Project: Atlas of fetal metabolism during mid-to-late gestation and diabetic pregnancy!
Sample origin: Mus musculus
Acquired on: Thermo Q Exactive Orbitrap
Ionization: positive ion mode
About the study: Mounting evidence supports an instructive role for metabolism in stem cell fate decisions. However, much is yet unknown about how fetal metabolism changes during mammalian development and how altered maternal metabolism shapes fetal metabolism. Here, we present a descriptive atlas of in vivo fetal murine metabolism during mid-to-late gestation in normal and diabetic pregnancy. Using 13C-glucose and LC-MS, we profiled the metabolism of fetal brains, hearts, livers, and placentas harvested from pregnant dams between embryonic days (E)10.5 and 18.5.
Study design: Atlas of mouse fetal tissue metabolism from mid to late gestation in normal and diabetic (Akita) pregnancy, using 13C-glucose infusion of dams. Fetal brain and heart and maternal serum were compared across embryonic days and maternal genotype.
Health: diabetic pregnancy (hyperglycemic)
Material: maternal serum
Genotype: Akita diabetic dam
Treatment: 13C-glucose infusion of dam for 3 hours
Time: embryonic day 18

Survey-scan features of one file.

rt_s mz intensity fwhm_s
1305 285.1987 4.2e3 49
1305 137.0958 3.5e3 34
1309 119.0395 1.4e5 307
1309 273.9590 1.1e5 157
1309 378.8990 3.7e4 162
1309 142.9477 3.4e4 284
1309 274.9429 3.3e4 157
1309 195.9766 2.1e4 150
1309 155.9897 1.1e4 156
1309 313.9536 9.0e3 125
1309 199.9970 5.5e3 115
1309 201.1229 5.1e3 297
1309 152.0701 4.7e3 45
1309 96.0238 4.7e3 112
1309 175.9895 4.3e3 90
1309 161.0918 4.3e3 73
1309 158.0000 4.1e3 21
1309 181.1216 3.7e3 45
1312 294.0239 1.6e4 142
1312 215.0154 1.5e4 179
1312 274.9584 1.2e4 160
1312 257.9665 1.2e4 165
1312 384.9039 1.0e4 210
1312 210.0605 6.4e3 157
1312 244.1168 5.3e3 133
1316 212.0596 4.4e4 48
1316 212.0763 1.0e4 80
1316 360.9008 8.9e3 133
1316 375.9019 8.6e3 136
1316 113.0961 5.6e3 287
1316 200.9501 5.4e3 229
1316 154.0857 4.0e3 35
1316 189.1226 3.9e3 48
1316 141.0654 3.8e3 55
1320 174.0004 5.0e4 147
1320 690.7938 4.8e3 97
1323 173.0164 4.9e4 143
1323 139.0290 1.3e4 247
1323 454.8671 7.7e3 122
1323 437.8941 6.9e3 122
1323 84.0448 6.4e3 318
1323 220.1769 5.8e3 305
1323 188.0239 5.7e3 112
1323 239.0131 5.6e3 165
1323 394.9666 5.4e3 94
1323 284.9193 4.2e3 21
1323 196.1172 4.1e3 34
1326 316.9899 7.7e3 143
1326 511.9002 5.8e3 101
1326 295.9658 4.9e3 48
1326 415.9124 4.9e3 76
1330 277.9565 2.3e4 152
1330 212.1028 2.1e4 268
1330 275.9423 1.0e4 164
1330 359.9165 4.6e3 80
1330 171.1729 4.3e3 31
1333 200.9315 1.2e4 122
1333 282.9241 1.1e4 143
1333 277.9682 8.3e3 118
1333 275.9924 5.3e3 115
1333 143.0698 5.2e3 97
1333 158.9215 4.8e3 24
1333 188.0913 4.5e3 118
1333 110.0601 4.0e3 21
1337 351.9359 7.6e4 152
1337 195.9823 5.4e4 182
1337 274.9930 5.1e4 155
1337 418.8914 4.6e4 159
1337 121.0187 2.8e4 268
1337 76.0398 2.6e4 258
1337 300.9218 2.2e4 157
1337 95.0398 1.5e4 172
1337 538.8373 1.3e4 139
1337 174.0128 1.2e4 133
1337 162.0449 1.1e4 265
1337 251.9924 8.4e3 126
1337 471.8817 8.2e3 136
1337 138.0701 7.5e3 197
1337 572.8241 7.3e3 115
1337 371.0994 6.6e3 161
1337 253.9662 5.7e3 108
1337 202.1065 5.5e3 150
1337 298.9582 5.5e3 122
1337 336.9510 5.4e3 108
1337 221.9788 5.1e3 87
1337 354.0343 4.9e3 93
1337 656.8063 4.9e3 94
1337 198.1484 4.6e3 175
1337 187.0957 4.2e3 31
1340 346.9806 7.0e4 141
1340 251.9772 4.1e4 149
1340 269.0036 3.3e4 128
1340 142.0052 2.9e4 311
1340 145.0184 2.3e4 355
1340 199.9795 1.6e4 139
1340 352.9700 1.2e4 151
1340 450.0088 9.3e3 169
1340 191.0269 8.6e3 115
1340 118.0055 7.8e3 280
1340 275.9558 7.7e3 143
1340 379.8983 6.6e3 108
1340 355.9448 6.5e3 111
1340 164.0241 6.4e3 150
1340 338.8931 6.1e3 158
1340 466.9260 5.3e3 93
1340 516.8554 5.2e3 97
1343 139.0750 5.4e3 104
1350 182.0284 7.6e3 153
1350 299.9557 4.4e3 111
1354 111.0805 6.2e3 222
1354 178.9924 5.6e3 62
1354 149.0593 5.3e3 190
1354 171.0885 5.1e3 38
1357 126.0524 1.8e4 128
1357 198.0966 1.6e4 362
1357 212.1371 1.5e4 17
1357 458.8841 8.6e3 171
1357 190.1433 7.3e3 358
1360 257.1523 6.6e4 167
1360 202.0680 2.3e4 156
1360 212.0326 2.1e4 230
1360 296.0505 1.6e4 33
1360 536.8609 1.4e4 145
1360 220.9244 1.1e4 180
1360 293.2211 1.0e4 47
1360 126.0548 1.0e4 276
1360 218.9354 9.4e3 64
1360 419.8909 7.5e3 146
1360 585.9887 7.1e3 113
1364 432.2364 6.9e4 50
1364 290.2678 6.7e4 50
1364 256.0580 5.5e4 147
1364 415.2098 3.9e4 50
1364 212.1738 3.3e4 20
1364 284.1957 3.3e4 180
1364 295.2369 2.3e4 47
1364 318.9376 2.1e4 57
1364 313.9820 1.9e4 82
1364 339.2629 1.7e4 17
1364 166.9745 1.6e4 250
1364 318.2990 1.5e4 50
1364 244.2262 1.4e4 50
1364 330.2162 1.4e4 50
1364 203.0521 1.3e4 143
1364 162.1120 1.2e4 57
1364 423.2474 1.2e4 50
1364 340.0401 1.2e4 30
1364 267.2055 1.1e4 43
1364 216.1953 1.1e4 50
1364 432.8852 1.0e4 148
1364 353.2648 9.7e3 43
1364 140.9587 9.4e3 43
1364 428.2739 9.4e3 20
1364 358.1996 9.4e3 13
1364 177.1269 8.9e3 47
1364 460.2675 8.7e3 13
1364 352.9190 8.5e3 145
1364 663.9658 8.3e3 30
1364 230.2105 8.2e3 43
1364 496.8683 7.7e3 138
1364 278.9021 7.0e3 30
1367 276.1948 3.6e5 54
1367 212.1295 5.3e4 20
1367 278.2104 4.6e4 50
1367 375.9358 4.1e4 165
1367 117.0699 4.0e4 50
1367 122.0811 3.7e4 369
1367 452.8788 3.2e4 141
1367 200.2004 2.4e4 50
1367 215.0933 2.2e4 276
1367 272.2575 2.0e4 50
1367 288.2522 1.8e4 50
1367 258.2418 1.8e4 50
1367 311.9437 1.8e4 155
1367 332.2782 1.6e4 47
1367 212.1162 1.4e4 23
1367 258.2054 1.3e4 47
1367 256.9825 1.2e4 179
1367 251.1747 1.1e4 40
1367 161.0956 1.1e4 60
1367 174.1484 1.1e4 57
1367 261.1586 1.0e4 50
1367 262.2369 1.0e4 47
1367 300.2885 1.0e4 47
1367 316.1870 9.6e3 43
1367 268.1896 9.3e3 40
1367 212.1110 9.3e3 54
1367 257.2660 8.3e3 64
1367 219.0983 7.8e3 40
1367 118.0726 7.3e3 99
1367 249.1844 7.1e3 43
1370 212.0133 5.7e4 57
1370 400.8860 2.5e4 86
1370 338.3403 2.4e4 47
1370 212.0807 1.9e4 112
1370 545.9965 1.7e4 140
1370 212.0742 1.4e4 40
1370 541.0414 1.1e4 81
1370 316.2833 9.7e3 43
1370 139.1227 7.8e3 23
1370 204.1592 7.2e3 138
1374 212.0511 1.4e4 30
1374 275.9770 1.0e4 165
1377 202.1796 3.3e5 68
1377 213.0937 2.4e4 92
1377 299.2571 7.8e3 16
1377 205.1177 6.7e3 319
1377 445.0536 6.2e3 148
1380 212.0620 5.8e4 47
1380 370.9807 2.8e4 50
1380 212.1080 1.2e4 261
1380 171.0883 1.1e4 48
1380 102.0131 8.0e3 344
1384 143.0392 1.7e5 355
1384 212.0584 5.0e4 33
1384 212.1049 3.7e4 251
1384 280.9826 9.6e3 158
1387 212.0838 4.5e4 265
1387 214.0985 4.1e4 265
1387 212.0860 3.9e4 169
1387 315.0785 2.0e4 48
1387 308.0897 2.0e4 27
1387 382.1990 1.5e4 37
1387 212.0529 1.4e4 64
1387 445.1632 1.2e4 54
1387 257.2212 7.8e3 47
1387 306.2990 7.7e3 43
1387 234.1846 7.5e3 43
1387 272.0319 5.9e3 35
1390 212.1769 4.2e4 74
1390 212.0104 3.7e4 20
1390 315.1571 3.7e4 40
1390 221.0163 1.5e4 43
1390 315.2517 1.3e4 50
1390 170.1535 7.2e3 62
1394 212.1264 5.4e4 30
1394 416.2134 1.2e4 47
1394 433.3546 1.1e4 43
1394 815.6961 1.0e4 56
1394 236.1635 5.4e3 13
1397 296.2573 3.0e4 40
1397 220.1689 1.5e4 43
1397 310.2000 9.2e3 47
1397 286.2731 7.1e3 23
1397 312.2519 5.8e3 20
1400 228.1951 1.5e5 57
1400 237.1953 1.3e5 50
1400 249.1953 6.3e4 47
1400 238.1793 4.7e4 50
1400 212.0142 3.8e4 17
1400 250.1793 3.7e4 50
1400 224.2002 2.7e4 47
1400 172.1690 2.2e4 50
1400 210.1848 2.1e4 50
1400 406.2208 1.7e4 50
1400 225.1953 1.3e4 50
1400 222.1483 1.3e4 47
1400 214.1795 1.2e4 57
1400 310.2363 1.0e4 40
1400 181.1329 1.0e4 47
1400 313.1889 9.9e3 47
1400 136.1117 8.7e3 59
1400 154.1222 8.2e3 47
1400 230.1168 8.2e3 43
1400 256.2261 7.8e3 47
1400 193.1695 7.1e3 17
1400 164.1066 6.8e3 14
1400 787.6652 6.3e3 53
1404 274.2729 1.8e5 44
1404 246.2419 1.0e5 44
1404 220.1324 4.8e4 47
1404 169.1331 4.2e4 58
1404 202.1221 3.9e4 20
1404 218.2108 3.6e4 51
1404 184.1690 1.4e4 54
1404 181.1693 1.1e4 17
1404 195.1851 1.1e4 40
1404 168.1378 1.1e4 170
1404 144.0804 9.9e3 44
1404 162.0909 9.8e3 43
1404 226.1218 9.5e3 20
1404 226.1586 9.3e3 48
1404 616.1740 9.1e3 66
1404 139.1226 9.0e3 14
1404 195.1125 7.8e3 18
1404 179.1173 7.6e3 56
1404 91.0545 7.4e3 56
1404 813.6803 7.0e3 66
1404 614.5688 6.5e3 49
1404 150.0909 6.1e3 25
1407 122.0599 5.0e4 28
1407 219.1485 9.2e3 60
1414 270.3142 5.9e3 29
1414 298.3455 4.9e3 29
1418 416.8590 3.8e3 39
1421 242.2831 1.8e4 50
1421 214.2520 1.5e4 57
1421 390.9622 4.4e3 140
1421 213.1950 3.4e3 39
1421 300.3074 3.3e3 39
1425 504.8590 3.1e3 39
1429 147.0760 1.4e4 158
1432 397.9137 3.3e3 25
1436 168.0958 4.6e3 104
1436 145.9851 4.2e3 57
1436 872.7663 3.8e3 32
1436 84.0447 3.1e3 43
1439 200.9674 4.2e3 97
1439 244.2624 4.1e3 32
1439 347.0152 3.9e3 32
1443 188.1639 3.3e3 43
1447 346.0187 5.2e3 83
1447 234.0902 4.1e3 57
1450 268.1531 3.2e3 32
1454 408.3666 3.8e3 29
1454 231.1582 3.5e3 25
1458 316.2830 4.0e3 150
1458 225.1836 3.6e3 50
1461 194.9967 5.3e3 161
1461 251.1266 4.9e3 161
1461 143.0698 3.5e3 79
1465 171.1199 5.1e3 68
1465 444.8922 3.9e3 122
1465 245.2100 3.3e3 25
1465 243.1943 3.2e3 50
1472 247.2257 3.6e3 69
1476 346.0077 5.0e3 61
1476 237.1847 3.3e3 18
1479 344.0329 3.5e3 36
1479 167.0811 3.4e3 65
1483 258.2781 5.4e3 61
1483 500.8878 4.5e3 151
1483 192.1377 3.6e3 58
1486 212.1745 2.2e4 43
1486 268.1531 3.9e3 22
1486 258.2052 3.7e3 97
1486 140.0702 3.5e3 54
1486 122.0963 3.4e3 29
1494 168.1014 3.6e3 40
1497 319.1649 4.1e3 47
1497 265.1652 3.9e3 46
1497 242.1741 3.6e3 97
1497 452.3923 3.3e3 29
1501 171.1198 5.6e3 36
1504 231.1580 4.0e3 36
1504 117.0909 3.6e3 28
1508 230.2469 4.5e4 64
1508 257.2209 4.0e3 46
1508 223.1682 4.0e3 82
1511 194.1535 4.4e3 14
1511 111.0805 4.0e3 161
1511 161.1167 4.0e3 75
1511 495.9323 3.9e3 125
1511 388.3403 3.8e3 97
1511 78.9560 3.7e3 36
1511 229.1257 3.6e3 54
1511 239.0401 3.5e3 32
1511 241.1787 3.5e3 36
1515 208.1540 4.4e3 86
1515 324.1426 3.9e3 43
1519 241.1436 4.2e3 75
1522 212.0733 9.3e3 32
1522 304.2984 8.4e3 71
1522 224.0906 4.0e3 46
1522 186.1062 3.6e3 25
1526 212.1158 9.3e3 53
1526 171.1198 6.1e3 21
1526 408.3666 4.5e3 92
1526 143.0697 3.6e3 18
1526 113.0960 3.5e3 36
1529 212.1752 3.7e4 84
1529 171.1712 1.3e4 92
1529 239.2356 6.2e3 131
1529 238.1986 4.3e3 68
1529 171.2078 4.1e3 14
1533 154.1221 3.5e3 57
1536 228.2676 6.3e3 136
1536 309.1793 3.9e3 21
1540 212.0111 3.3e4 53
1540 202.2158 1.9e4 60
1540 171.0523 1.1e4 49
1540 239.0399 4.7e3 18
1540 284.2845 4.6e3 143
1540 194.1537 4.5e3 18
1540 209.1527 4.5e3 81
1540 242.2829 4.2e3 21
1544 212.0144 2.9e4 46
1544 171.1735 9.5e3 42
1544 409.2428 6.4e3 212
1544 145.9850 4.3e3 35
1544 155.1425 4.2e3 206
1544 89.0712 4.2e3 78
1544 131.1064 3.9e3 50
1544 152.0701 3.8e3 89
1547 212.1285 3.5e4 46
1547 240.1349 3.8e3 14
1547 241.2154 3.7e3 35
1547 309.3248 3.6e3 25
1550 265.1653 3.7e3 31
1554 268.1531 4.0e3 60
